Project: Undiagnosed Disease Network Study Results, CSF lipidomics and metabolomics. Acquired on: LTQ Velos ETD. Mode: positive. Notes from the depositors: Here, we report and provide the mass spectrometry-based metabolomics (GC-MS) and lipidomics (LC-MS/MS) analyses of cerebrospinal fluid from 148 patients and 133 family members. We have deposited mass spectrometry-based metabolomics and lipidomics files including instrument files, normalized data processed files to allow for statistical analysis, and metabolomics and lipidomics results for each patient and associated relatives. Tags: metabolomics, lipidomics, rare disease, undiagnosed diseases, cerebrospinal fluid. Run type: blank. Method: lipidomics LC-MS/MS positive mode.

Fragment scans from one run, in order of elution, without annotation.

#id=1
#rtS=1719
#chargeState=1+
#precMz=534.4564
       peak        Mass  Relative %
===================================
          1     525.287          14
          2     517.316         100
          3     516.370          30
          4     499.299          10
          5     491.051          11
          6     477.156          13
          7     476.241          37
          8     475.186          30
          9     474.167          19
         10     460.360          11
         11     449.105          31
         12     447.312           9
         13     419.116           9
         14     417.176          11

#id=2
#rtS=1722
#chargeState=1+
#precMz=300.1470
       peak        Mass  Relative %
===================================
          1     283.263          87
          2     282.222         100
          3     281.279          12
          4     258.321          20
          5     255.275          39
          6     245.236          74
          7     241.058          33
          8     240.299          30
          9     236.087          28
         10     189.074          35
         11     177.951          40
         12     169.167          35
         13     141.142          23
         14     137.087          25

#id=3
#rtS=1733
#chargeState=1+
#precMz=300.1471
       peak        Mass  Relative %
===================================
          1     283.211         100
          2     282.244          35
          3     264.302          16
          4     254.203          23
          5     245.122          89
          6     240.965          19
          7     230.196          36
          8     227.264          24
          9     225.178          26
         10     219.059          23
         11     215.987          19
         12     207.149          26
         13     185.165          38
         14     168.016          26

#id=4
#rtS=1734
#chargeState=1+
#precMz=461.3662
       peak        Mass  Relative %
===================================
          1     443.300           9
          2     403.153          13
          3     401.210           6
          4     343.105           3
          5     321.123          33
          6     307.185          35
          7     303.068          90
          8     289.082         100
          9     155.082          52
         10     148.964          10
         11     141.080          75
         12      99.074          44
         13      85.100          38

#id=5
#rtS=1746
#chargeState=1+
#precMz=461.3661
       peak        Mass  Relative %
===================================
          1     461.368          15
          2     443.272           8
          3     403.203          10
          4     401.169          10
          5     321.145          31
          6     307.076          38
          7     303.068          99
          8     289.057         100
          9     155.112          64
         10     148.996          10
         11     141.071          80
         12     113.137           8
         13      99.049          51
         14      85.066          42

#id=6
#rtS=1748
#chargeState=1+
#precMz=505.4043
       peak        Mass  Relative %
===================================
          1     496.923          71
          2     488.333          72
          3     487.332         100
          4     469.128          20
          5     467.312          17
          6     447.917          29
          7     447.124          38
          8     445.226          47
          9     421.097          18
         10     417.171          30
         11     406.242          18
         12     389.041          20
         13     343.785          16
         14     252.942          29

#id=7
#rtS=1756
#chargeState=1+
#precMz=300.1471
       peak        Mass  Relative %
===================================
          1     283.149         100
          2     282.141          46
          3     271.922          13
          4     260.007          10
          5     257.223          10
          6     256.184           7
          7     245.055          18
          8     242.020          25
          9     240.233          18
         10     215.110           4
         11     209.115          27
         12     194.174           6
         13     164.017           6
         14     154.092          13

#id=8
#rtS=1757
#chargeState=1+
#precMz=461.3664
       peak        Mass  Relative %
===================================
          1     443.350          10
          2     403.153          13
          3     401.098           8
          4     321.157          33
          5     307.160          42
          6     303.085          90
          7     289.082         100
          8     155.097          62
          9     149.019          10
         10     141.053          91
         11     113.082           5
         12      99.033          41
         13      85.089          31
         14      83.088           6

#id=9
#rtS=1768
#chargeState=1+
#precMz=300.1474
       peak        Mass  Relative %
===================================
          1     283.141         100
          2     282.181          91
          3     264.142           8
          4     257.093          13
          5     245.135          45
          6     242.052          23
          7     240.144          21
          8     238.151           7
          9     215.050           8
         10     201.169           8
         11     199.011          11
         12     198.084          15
         13     189.110          14
         14     184.239          14

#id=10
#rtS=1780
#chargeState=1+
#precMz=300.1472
       peak        Mass  Relative %
===================================
          1     283.263          53
          2     282.275         100
          3     281.305          14
          4     273.231          22
          5     272.223          18
          6     269.973           9
          7     264.214          10
          8     258.124          32
          9     245.224          36
         10     241.082          17
         11     219.232          20
         12     200.130          18
         13     195.229          17
         14     106.102          12

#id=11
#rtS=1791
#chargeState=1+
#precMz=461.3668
       peak        Mass  Relative %
===================================
          1     443.325           9
          2     403.122           7
          3     401.226           7
          4     321.132          31
          5     307.163          44
          6     303.011          94
          7     289.056         100
          8     155.105          67
          9     148.995          11
         10     141.110          83
         11     113.120           8
         12      99.078          48
         13      85.061          41
         14      83.077           9

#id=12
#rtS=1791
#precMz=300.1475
       peak        Mass  Relative %
===================================
          1     283.288          90
          2     282.257          89
          3     263.879          23
          4     259.007          29
          5     254.093          47
          6     245.136         100
          7     241.146          35
          8     226.233           9
          9     214.066          11
         10     206.103          15
         11     190.159          22
         12     180.068          11
         13     157.032          17
         14     155.141          13

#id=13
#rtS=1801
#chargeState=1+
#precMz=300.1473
       peak        Mass  Relative %
===================================
          1     283.185          99
          2     282.027          40
          3     270.279          14
          4     258.149          36
          5     253.301          31
          6     245.119         100
          7     240.195          12
          8     214.932          23
          9     106.082          14

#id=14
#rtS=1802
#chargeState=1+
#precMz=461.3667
       peak        Mass  Relative %
===================================
          1     443.144          10
          2     403.092           8
          3     401.335           5
          4     321.143          34
          5     307.141          32
          6     303.041          90
          7     289.050         100
          8     155.125          65
          9     149.015          11
         10     141.110          76
         11      99.085          43
         12      85.091          34
         13      83.055           6

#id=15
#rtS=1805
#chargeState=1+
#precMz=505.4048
       peak        Mass  Relative %
===================================
          1     496.559         100
          2     488.296          72
          3     487.215          81
          4     469.420          41
          5     463.275          30
          6     448.151          44
          7     447.182          54
          8     445.975          33
          9     445.127          46
         10     421.057          30
         11     420.049          30
         12     389.087          23
         13     387.198          38
         14     375.125          23

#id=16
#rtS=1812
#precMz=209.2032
       peak        Mass  Relative %
===================================
          1     191.056          86
          2     182.215          51
          3     167.086          62
          4     153.171          10
          5     152.179           4
          6     151.161           4
          7     149.010         100
          8     139.144          45
          9     100.123          15

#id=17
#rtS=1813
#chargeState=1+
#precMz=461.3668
       peak        Mass  Relative %
===================================
          1     443.257          10
          2     403.151           8
          3     401.184           6
          4     321.177          28
          5     307.164          43
          6     303.081          81
          7     289.075         100
          8     167.028           3
          9     155.128          59
         10     149.057           9
         11     141.096          82
         12      85.109          39
         13      83.095           5

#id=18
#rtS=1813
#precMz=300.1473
       peak        Mass  Relative %
===================================
          1     282.142         100
          2     281.335          12
          3     258.199          26
          4     252.117           8
          5     245.136          70
          6     243.008           9
          7     240.990          14
          8     231.854          17
          9     214.812          11
         10     212.250          14
         11     200.246          14
         12     184.163          12
         13     128.977          19
         14      96.992           9

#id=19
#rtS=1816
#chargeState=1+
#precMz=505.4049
       peak        Mass  Relative %
===================================
          1     496.891         100
          2     488.378          48
          3     487.328          53
          4     463.142          16
          5     461.388          22
          6     448.194          10
          7     447.285          51
          8     445.247          45
          9     431.210          11
         10     420.819          22
         11     420.121          13
         12     387.307          11
         13     375.142          12
         14     253.226          16

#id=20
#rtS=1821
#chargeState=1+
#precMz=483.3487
       peak        Mass  Relative %
===================================
          1     474.814          30
          2     466.311          98
          3     465.248         100
          4     425.112          59
          5     424.089          44
          6     423.091          41
          7     343.109          55
          8     330.108          23
          9     329.126          64
         10     283.142          16

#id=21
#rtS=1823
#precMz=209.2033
       peak        Mass  Relative %
===================================
          1     192.158           3
          2     191.084         100
          3     167.070          48
          4     166.170           9
          5     163.081           3
          6     149.029          98
          7     139.052          44

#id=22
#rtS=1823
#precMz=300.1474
       peak        Mass  Relative %
===================================
          1     283.236          72
          2     282.219          49
          3     256.256          28
          4     255.210          44
          5     253.166          11
          6     245.151         100
          7     243.138          23
          8     241.134          39
          9     225.247           6
         10     215.235          13
         11     197.009          34
         12     184.101          13
         13     178.082          10
         14     107.068          19

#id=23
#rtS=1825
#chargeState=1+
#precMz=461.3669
       peak        Mass  Relative %
===================================
          1     443.246          11
          2     403.125           7
          3     401.019          10
          4     343.085           3
          5     321.154          31
          6     307.127          37
          7     303.098          81
          8     289.033         100
          9     167.053           3
         10     155.087          60
         11     148.947          10
         12     141.099          78
         13     113.098           8
         14      99.043          37

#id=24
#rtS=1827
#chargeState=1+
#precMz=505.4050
       peak        Mass  Relative %
===================================
          1     496.957         100
          2     488.309          40
          3     487.377          81
          4     470.170          14
          5     469.170          19
          6     448.004          32
          7     447.198          72
          8     446.104          16
          9     445.027          48
         10     421.113          40
         11     386.979          33
         12     277.112          15
         13     252.947          19
         14     216.965          22

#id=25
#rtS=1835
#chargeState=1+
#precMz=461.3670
       peak        Mass  Relative %
===================================
          1     443.289          11
          2     403.117          12
          3     400.986           7
          4     321.202          33
          5     307.098          42
          6     303.142          82
          7     289.032         100
          8     167.144           4
          9     155.088          60
         10     149.074          10
         11     141.085          81
         12      99.064          42
         13      85.075          40

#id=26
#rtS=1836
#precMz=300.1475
       peak        Mass  Relative %
===================================
          1     265.170          25
          2     258.071          46
          3     245.197         100
          4     241.112          15
          5     240.303          92
          6     226.197          42
          7     224.244          29
          8     214.237          15
          9     212.108          18
         10     178.079          16
         11     171.056          23
         12     167.915          24
         13     108.055          26
         14     106.003          54

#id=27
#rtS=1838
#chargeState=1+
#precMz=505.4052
       peak        Mass  Relative %
===================================
          1     505.399         100
          2     497.077          34
          3     489.186           8
          4     488.270          35
          5     487.373          39
          6     461.082          10
          7     448.030           8
          8     447.152          33
          9     446.049           8
         10     445.159          16
         11     420.966          17
         12     390.034           7
         13     389.133           7
         14     253.135          10

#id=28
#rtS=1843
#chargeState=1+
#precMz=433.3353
       peak        Mass  Relative %
===================================
          1     416.311          16
          2     415.369          12
          3     375.199           9
          4     373.103          11
          5     322.931           7
          6     320.991          13
          7     307.176          25
          8     293.128          27
          9     289.065          94
         10     275.091         100
         11     148.978          24
         12     141.105          81
         13     127.108          72
         14      99.066          18

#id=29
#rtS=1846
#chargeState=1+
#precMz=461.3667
       peak        Mass  Relative %
===================================
          1     444.248           4
          2     443.341          10
          3     403.174          10
          4     401.103           7
          5     321.261          39
          6     307.136          38
          7     303.104          89
          8     289.114         100
          9     155.133          64
         10     149.003           9
         11     141.094          81
         12     113.102           8
         13      99.065          49
         14      85.105          38

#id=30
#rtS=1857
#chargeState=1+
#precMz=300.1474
       peak        Mass  Relative %
===================================
          1     287.078          26
          2     283.211         100
          3     258.803          25
          4     252.180          24
          5     245.231          66
          6     241.887          27
          7     240.214          39
          8     216.087          49
          9     208.917          33
         10     198.153          22
         11     195.188          25
         12     194.142          38
         13     142.063          25
         14     115.981          31

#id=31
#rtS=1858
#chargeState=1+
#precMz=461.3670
       peak        Mass  Relative %
===================================
          1     443.303           9
          2     403.168           9
          3     401.206           7
          4     321.154          31
          5     307.127          39
          6     303.096          82
          7     289.027         100
          8     155.128          56
          9     148.963           9
         10     141.066          75
         11     113.127           7
         12      99.032          39
         13      85.116          42
         14      83.061           7

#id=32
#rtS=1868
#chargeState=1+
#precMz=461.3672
       peak        Mass  Relative %
===================================
          1     443.333          11
          2     403.078           8
          3     401.381           7
          4     321.178          27
          5     307.176          35
          6     303.086          82
          7     289.092         100
          8     155.111          62
          9     149.013          11
         10     141.102          78
         11     113.087           6
         12      99.039          45
         13      85.108          38
         14      83.101           8

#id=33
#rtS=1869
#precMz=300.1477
       peak        Mass  Relative %
===================================
          1     283.211          76
          2     282.242          76
          3     273.121          19
          4     264.798         100
          5     258.843          10
          6     257.013          36
          7     245.147          32
          8     242.059          19
          9     241.092          40
         10     189.140          39
         11     184.878          10
         12     184.087          14
         13     175.100           9

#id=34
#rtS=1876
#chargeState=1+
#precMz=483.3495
       peak        Mass  Relative %
===================================
          1     474.790          19
          2     466.463          68
          3     465.350         100
          4     425.235          59
          5     424.154          44
          6     423.211          40
          7     397.884          18
          8     343.146          54
          9     329.215          72
         10     283.223          25

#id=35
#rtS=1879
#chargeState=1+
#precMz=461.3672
       peak        Mass  Relative %
===================================
          1     443.303          12
          2     403.165           5
          3     401.074           6
          4     321.170          32
          5     307.133          39
          6     303.133          78
          7     302.270           7
          8     289.062         100
          9     155.094          65
         10     148.990          13
         11     141.090          75
         12     113.122           6
         13      85.089          41
         14      83.099           9

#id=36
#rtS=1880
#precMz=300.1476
       peak        Mass  Relative %
===================================
          1     283.126          30
          2     282.193         100
          3     272.053          21
          4     265.064          29
          5     259.032          19
          6     257.051          23
          7     245.151          38
          8     242.926          24
          9     242.155          15
         10     228.237          24
         11     195.110           8
         12     168.107           8
         13     123.084          25
         14     106.129          30

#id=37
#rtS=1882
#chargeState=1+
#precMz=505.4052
       peak        Mass  Relative %
===================================
          1     497.204          83
          2     488.370          83
          3     487.284          98
          4     463.325          22
          5     462.268          21
          6     461.284          19
          7     448.143          19
          8     447.264         100
          9     446.421          22
         10     445.403          44
         11     417.230          22
         12     389.128          26
         13     386.846          19
         14     253.111          20

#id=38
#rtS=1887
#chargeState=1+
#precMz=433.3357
       peak        Mass  Relative %
===================================
          1     416.170          20
          2     415.239          16
          3     397.083           6
          4     375.124          11
          5     373.129          10
          6     320.989           9
          7     307.190          18
          8     293.134          23
          9     289.013          89
         10     275.101         100
         11     149.023          21
         12     141.080          74
         13     127.065          63
         14      85.074          42

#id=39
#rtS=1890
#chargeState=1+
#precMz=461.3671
       peak        Mass  Relative %
===================================
          1     443.350           8
          2     403.172           7
          3     401.253           6
          4     343.219           3
          5     321.131          27
          6     307.121          37
          7     303.149          91
          8     289.086         100
          9     167.022           4
         10     155.138          67
         11     148.978          12
         12     141.085          75
         13      99.096          45
         14      85.105          36

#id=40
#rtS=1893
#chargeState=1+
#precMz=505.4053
       peak        Mass  Relative %
===================================
          1     497.452          81
          2     496.720          60
          3     488.360          88
          4     487.156          94
          5     461.217          44
          6     448.109          55
          7     447.262         100
          8     446.352          49
          9     445.126          59
         10     423.389          25
         11     421.154          62
         12     418.183          21
         13     387.112          32
         14     253.033          46

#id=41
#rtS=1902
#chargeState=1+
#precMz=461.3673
       peak        Mass  Relative %
===================================
          1     443.437           9
          2     403.139          10
          3     401.246           7
          4     321.163          42
          5     307.176          45
          6     303.106          89
          7     289.165         100
          8     155.120          63
          9     149.062          12
         10     141.096          87
         11     113.141           8
         12      99.107          48
         13      85.114          43
         14      83.073           8

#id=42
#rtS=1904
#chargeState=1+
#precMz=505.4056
       peak        Mass  Relative %
===================================
          1     496.839          54
          2     488.465          67
          3     487.257         100
          4     469.150          20
          5     447.129          82
          6     446.188          26
          7     445.155          43
          8     421.026          35
          9     417.363          24
         10     388.987          20
         11     386.390          19
         12     373.289          22
         13     269.133          19
         14     252.998          40

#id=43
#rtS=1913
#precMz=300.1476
       peak        Mass  Relative %
===================================
          1     283.308         100
          2     254.195           7
          3     245.046          58
          4     241.280          17
          5     168.027           5
          6      83.931          11

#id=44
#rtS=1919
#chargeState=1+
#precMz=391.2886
       peak        Mass  Relative %
===================================
          1     375.206           6
          2     374.094           6
          3     334.096           5
          4     280.102          87
          5     279.141          45
          6     262.116          13
          7     261.072           8
          8     167.980          11
          9     167.008          22
         10     149.982          47
         11     148.983         100
         12     114.082          18
         13     113.097          31
         14      72.105           5

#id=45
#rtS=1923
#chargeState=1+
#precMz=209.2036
       peak        Mass  Relative %
===================================
          1     191.022          78
          2     182.143          57
          3     167.065          44
          4     153.168          14
          5     151.087           4
          6     149.016         100
          7     139.057          37
          8     100.121          16

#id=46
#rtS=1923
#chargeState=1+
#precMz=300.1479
       peak        Mass  Relative %
===================================
          1     283.233          38
          2     276.804          15
          3     258.907          18
          4     255.241          25
          5     245.083         100
          6     242.863          35
          7     241.260          27
          8     240.170          16
          9     237.210          27
         10     232.264          20
         11     192.081          19
         12     191.053          11
         13     178.171           7
         14     169.153          22

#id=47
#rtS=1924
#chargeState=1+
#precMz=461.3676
       peak        Mass  Relative %
===================================
          1     443.225          11
          2     403.232           9
          3     401.169           5
          4     321.198          31
          5     307.179          42
          6     303.096          90
          7     289.086         100
          8     167.070           4
          9     155.122          69
         10     149.084          11
         11     141.115          84
         12      99.066          44
         13      85.107          44
         14      83.116           8

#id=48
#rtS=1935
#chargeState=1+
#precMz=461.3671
       peak        Mass  Relative %
===================================
          1     443.278          10
          2     403.064           6
          3     401.126           7
          4     321.191          25
          5     307.259          35
          6     303.168          71
          7     289.082         100
          8     155.105          54
          9     148.974           9
         10     141.088          77
         11     113.094           6
         12      99.090          36
         13      85.102          37
         14      83.077           6

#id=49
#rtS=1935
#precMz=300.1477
       peak        Mass  Relative %
===================================
          1     300.149         100
          2     283.267          19
          3     282.208           8
          4     265.160           2
          5     257.783           3
          6     245.024          17
          7     240.932          10
          8     240.190          13
          9     219.006           2
         10     214.942           3
         11     194.937           2
         12     164.099           2
         13      96.895           2
         14      80.990           2

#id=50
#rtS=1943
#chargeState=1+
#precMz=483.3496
       peak        Mass  Relative %
===================================
          1     466.321          99
          2     465.279         100
          3     425.129          51
          4     424.266          42
          5     423.251          54
          6     399.021          24
          7     343.172          57
          8     329.130          90

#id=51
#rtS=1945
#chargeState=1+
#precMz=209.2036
       peak        Mass  Relative %
===================================
          1     191.028          89
          2     182.159          63
          3     166.955          60
          4     153.149           9
          5     152.063           5
          6     149.051         100
          7     139.108          43
          8     100.089          17

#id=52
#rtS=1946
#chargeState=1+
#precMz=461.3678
       peak        Mass  Relative %
===================================
          1     444.195           4
          2     443.269          10
          3     403.206           9
          4     401.314           5
          5     321.150          28
          6     307.149          32
          7     303.215          67
          8     289.038         100
          9     155.122          51
         10     148.992          10
         11     141.123          74
         12     113.145           9
         13      99.094          38
         14      85.118          36

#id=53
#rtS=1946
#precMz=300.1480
       peak        Mass  Relative %
===================================
          1     283.150          85
          2     282.208         100
          3     263.920           5
          4     256.158           8
          5     250.111          14
          6     245.148          44
          7     244.232          14
          8     226.183          14
          9     215.067           6
         10     172.061           5
         11     168.161           6
         12     152.052           7
         13     110.104          14
         14      97.017           9

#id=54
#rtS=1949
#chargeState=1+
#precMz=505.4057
       peak        Mass  Relative %
===================================
          1     496.897         100
          2     488.424          25
          3     487.365          53
          4     448.273          12
          5     447.089          34
          6     445.976          12
          7     445.120          32
          8     423.132          12
          9     420.936          16
         10     419.901          13
         11     417.376          18
         12     389.141          15
         13     385.305          12
         14     253.117          21

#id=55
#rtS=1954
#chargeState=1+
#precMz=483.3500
       peak        Mass  Relative %
===================================
          1     474.764          38
          2     466.357         100
          3     465.473          99
          4     464.550          21
          5     425.151          63
          6     424.127          49
          7     423.065          65
          8     343.229          65
          9     329.294          90

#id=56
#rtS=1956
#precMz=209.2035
       peak        Mass  Relative %
===================================
          1     192.135           5
          2     191.104          95
          3     182.175          67
          4     167.005          49
          5     166.194           6
          6     151.079           4
          7     149.015         100
          8     139.066          47
          9     100.135          13

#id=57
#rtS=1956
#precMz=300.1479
       peak        Mass  Relative %
===================================
          1     283.257          65
          2     282.337          40
          3     257.121          12
          4     245.163         100
          5     241.959          45
          6     241.177           9
          7     240.217           9
          8     214.943          17
          9     212.264          16
         10     201.001          18
         11     200.086          40
         12     189.011          27
         13     171.047          18
         14      86.101          19

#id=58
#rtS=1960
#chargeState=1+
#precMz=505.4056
       peak        Mass  Relative %
===================================
          1     497.405          21
          2     496.773          72
          3     488.366          35
          4     487.530          98
          5     486.693          33
          6     469.154          33
          7     447.154         100
          8     446.045          51
          9     445.207          64
         10     420.994          47
         11     420.148          18
         12     393.015          19
         13     375.206          22
         14     252.981          21

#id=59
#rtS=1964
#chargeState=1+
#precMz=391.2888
       peak        Mass  Relative %
===================================
          1     375.140           7
          2     374.345           5
          3     306.915           6
          4     280.115          77
          5     279.115          44
          6     262.032          16
          7     261.004          11
          8     168.027           9
          9     167.027          23
         10     149.940          53
         11     148.943         100
         12     114.150          12
         13     113.070          34
         14      71.102          20

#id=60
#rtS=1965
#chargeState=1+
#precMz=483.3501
       peak        Mass  Relative %
===================================
          1     483.355         100
          2     474.958           1
          3     466.377           3
          4     465.288           3
          5     425.148           1
          6     424.184           1
          7     423.207           2
          8     343.171           2
          9     329.202           2
         10     283.258           1
